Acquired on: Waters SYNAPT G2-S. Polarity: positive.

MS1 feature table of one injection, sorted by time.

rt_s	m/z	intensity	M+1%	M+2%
742	395.889	2.5e2	-	-
742	192.114	2.4e2	-	-
742	396.874	2.3e2	-	-
747	109.076	9.3e2	-	-
747	333.094	5.9e2	-	-
747	350.257	4.4e2	-	-
747	289.069	3.8e2	-	-
747	292.074	3.7e2	-	-
747	167.117	3.6e2	-	-
747	465.173	3.4e2	-	-
747	302.075	3.2e2	-	-
747	307.188	3.0e2	-	-
747	251.046	2.3e2	-	-
747	319.171	2.0e2	-	-
750	165.102	4.7e2	-	-
755	162.103	8.0e2	-	-
755	215.089	7.4e2	-	-
755	175.132	6.4e2	-	-
755	229.106	5.4e2	-	-
755	355.287	4.7e2	-	-
755	421.228	4.3e2	-	-
755	303.105	3.8e2	-	-
755	164.144	3.7e2	-	-
755	388.393	2.7e2	-	-
755	166.951	2.4e2	-	-
755	255.059	2.1e2	-	-
758	279.093	1.7e3	-	-
758	273.094	1.6e3	-	-
758	136.112	8.2e2	-	-
758	436.861	7.4e2	-	-
758	156.043	7.0e2	-	-
758	231.119	4.9e2	-	-
758	216.836	4.0e2	-	-
758	347.133	4.0e2	-	-
758	174.103	3.9e2	-	-
758	155.154	3.3e2	-	-
758	257.100	3.1e2	-	-
758	130.159	2.9e2	-	-
758	360.364	2.7e2	-	-
758	788.581	2.2e2	-	-
